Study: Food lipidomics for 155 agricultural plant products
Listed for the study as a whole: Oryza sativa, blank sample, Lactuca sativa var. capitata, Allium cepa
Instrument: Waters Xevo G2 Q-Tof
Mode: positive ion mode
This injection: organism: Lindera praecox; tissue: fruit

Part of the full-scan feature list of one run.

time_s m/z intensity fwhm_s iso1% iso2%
184 430.360 8.1e2 4 - -
184 203.178 7.9e2 6 - -
184 128.108 7.7e2 2 - -
184 668.443 5.6e2 4 - -
184 539.444 3.8e2 3 - -
185 513.432 6.5e2 6 46 -
185 422.330 3.4e2 4 - -
185 395.287 2.9e2 3 - -
185 431.373 1.1e3 5 - -
185 261.145 4.5e2 7 - -
186 111.091 6.2e2 4 - -
186 171.149 5.6e2 6 - -
186 251.124 2.9e2 5 - -
187 191.072 8.0e2 4 - -
187 690.506 3.6e2 7 - -
187 207.159 3.4e2 9 - -
188 436.340 1.3e3 7 - -
188 203.180 7.9e2 10 - -
188 583.397 5.6e2 5 - -
188 814.549 4.5e2 6 - -
188 566.390 4.0e2 9 - -
189 741.440 1.0e3 7 - -
189 422.323 6.2e2 5 - -
189 736.499 3.4e2 5 - -
190 741.423 9.3e2 5 - -
190 798.567 7.4e2 6 - -
190 449.368 7.0e2 4 - -
190 464.372 4.4e2 7 - -
191 656.440 5.1e2 1 - -
191 205.196 4.4e2 6 - -
191 367.191 3.9e2 3 - -
191 521.120 1.0e3 2 - -
191 469.421 3.4e2 2 - -
191 522.112 2.9e2 4 - -
192 597.417 7.6e2 3 - -
192 188.959 6.6e2 5 - -
192 583.407 4.6e2 6 - -
192 601.405 3.7e2 2 - -
192 717.441 3.6e2 6 - -
192 199.166 3.0e2 5 - -
192 808.559 3.5e2 2 - -
192 456.439 3.4e2 2 - -
192 129.102 3.0e2 1 - -
193 786.493 8.6e2 2 64 -
193 595.471 4.7e2 4 - -
193 451.280 4.5e2 4 - -
193 784.480 3.3e2 1 - -
193 568.422 1.5e3 2 - -
193 149.930 9.3e2 2 - -
193 600.404 6.5e2 2 - -
193 602.419 2.8e2 2 - -
193 861.473 7.6e2 3 - -
193 855.497 7.3e2 2 - -
193 497.421 5.3e2 3 - -
193 873.519 6.4e2 3 53 -
193 170.127 5.9e2 8 - -
193 800.479 4.9e2 3 - -
193 521.116 3.0e2 2 - -
194 169.133 6.7e2 5 - -
194 506.379 4.6e2 3 - -
194 219.177 4.6e2 2 - -
194 536.436 3.9e2 2 - -
194 739.478 3.5e2 1 - -
194 569.427 6.2e2 6 - -
194 538.147 5.0e2 3 - -
194 732.570 3.2e2 2 - -
194 552.404 1.0e3 2 - -
194 451.288 6.0e2 2 - -
194 181.129 5.1e2 2 - -
194 339.160 4.5e2 5 - -
194 125.107 3.1e2 2 - -
194 657.434 4.4e2 2 - -
194 694.490 3.7e2 3 - -
194 926.587 3.6e2 3 - -
194 452.364 3.0e2 2 - -
195 489.341 9.5e2 2 - -
195 533.380 8.6e2 3 - -
195 654.475 5.1e2 2 - -
195 600.417 4.9e2 2 - -
195 317.172 4.8e2 2 - -
195 177.057 3.4e2 2 - -
195 553.415 3.4e2 3 - -
195 618.433 3.2e2 3 - -
195 398.239 2.9e2 2 - -
195 149.933 7.9e2 7 - -
195 471.333 7.5e2 2 - -
195 279.155 6.3e2 3 - -
195 325.308 4.2e2 2 - -
195 520.353 4.2e2 2 - -
195 790.557 3.5e2 1 - -
196 190.957 6.9e2 4 - -
196 566.369 3.5e2 3 - -
196 181.121 8.5e2 6 - -
196 1148.853 6.4e2 3 - -
196 507.406 3.7e2 4 - -
196 177.050 4.9e2 2 - -
196 209.080 3.3e2 3 - -
197 167.038 8.1e2 3 - -
197 552.397 6.3e2 1 - -
197 504.351 4.9e2 4 - -
197 690.492 4.4e2 2 39 -
197 508.439 4.2e2 2 - -
197 312.324 3.3e2 3 - -
197 459.329 2.9e2 2 - -
197 594.463 4.0e2 3 - -
197 494.418 3.9e2 5 - -
197 205.190 4.0e2 2 - -
197 513.432 7.6e2 1 - -
197 569.409 5.6e2 1 - -
197 448.372 4.0e2 1 - -
198 730.536 4.0e2 2 - -
198 415.358 1.3e3 3 - -
198 743.510 8.2e2 5 - -
198 714.524 5.0e2 2 - -
198 416.369 3.0e2 3 - -
198 774.567 7.8e2 3 - -
198 760.495 6.8e2 4 - -
198 635.441 5.7e2 1 - -
198 128.108 3.1e2 2 - -
198 539.138 3.1e2 1 55 -
198 740.505 1.3e3 3 - -
198 312.328 4.0e2 4 - -
198 531.449 3.8e2 2 - -
198 583.215 3.6e2 4 - -
198 125.107 2.9e2 2 - -
199 538.142 7.5e2 2 - -
199 742.502 1.4e3 5 - -
199 695.470 6.3e2 6 - -
199 335.260 3.4e2 5 - -
199 744.514 3.3e2 3 - -
199 761.496 3.2e2 7 - -
199 843.503 3.1e2 1 - -
199 522.121 1.1e3 2 35 -
199 519.137 8.4e2 3 55 -
199 397.233 6.5e2 4 - -
199 188.960 6.4e2 27 - -
199 523.111 5.7e2 3 - -
199 587.432 4.7e2 3 - -
199 785.501 3.7e2 3 - -
199 209.083 3.5e2 5 - -
199 719.445 3.2e2 1 - -
199 537.425 8.3e2 3 - -
199 531.439 6.1e2 3 - -
199 337.276 4.0e2 2 - -
199 199.169 3.0e2 10 - -
200 694.478 1.0e3 5 - -
200 769.467 1.0e3 6 40 -
200 465.298 8.5e2 6 - -
200 167.032 6.7e2 5 - -
200 321.319 5.5e2 5 - -
200 221.190 5.2e2 5 - -
200 566.386 3.5e2 8 - -
201 612.417 9.3e2 5 - -
201 772.548 4.8e2 4 - -
201 770.454 4.3e2 7 - -
202 1121.630 1.5e3 4 - -
202 786.501 1.2e3 7 - -
202 171.150 7.0e2 15 - -
202 828.531 5.0e2 3 - -
202 720.499 4.5e2 8 54 -
202 666.536 4.0e2 4 - -
202 774.548 3.7e2 6 - -
202 872.519 3.7e2 10 - -
202 654.484 3.0e2 7 - -
202 317.181 2.9e2 6 - -
202 586.421 9.4e2 6 - -
202 581.425 4.2e2 6 - -
202 690.521 3.0e2 8 - -
204 843.516 9.9e2 6 - -
204 608.481 3.6e2 5 - -
204 737.461 2.9e2 6 - -
204 461.340 1.3e3 6 - -
204 149.931 5.7e2 11 - -
204 403.323 4.6e2 6 - -
204 610.439 3.7e2 6 - -
204 522.374 3.7e2 7 - -
205 754.456 7.0e2 10 - -
205 559.467 4.8e2 6 - -
206 392.286 4.9e2 7 - -
206 824.531 3.0e2 3 - -
207 489.338 3.9e2 4 - -
207 609.425 3.3e2 5 - -
207 462.348 3.0e2 8 - -
208 170.130 6.6e2 16 - -
208 451.282 6.4e2 7 - -
208 513.436 3.9e2 8 - -
208 463.375 3.3e2 8 - -
208 762.506 1.2e3 3 - -
208 417.374 9.0e2 5 - -
208 149.935 5.3e2 6 - -
209 800.596 4.7e2 12 - -
209 129.105 3.5e2 13 - -
209 135.119 3.3e2 13 - -
209 219.174 3.0e2 10 - -
211 614.425 7.7e2 8 - -
211 427.360 5.7e2 10 - -
211 848.423 5.2e2 7 - -
213 968.633 1.4e3 6 - -
213 752.527 9.2e2 9 - -
213 724.496 4.7e2 9 - -
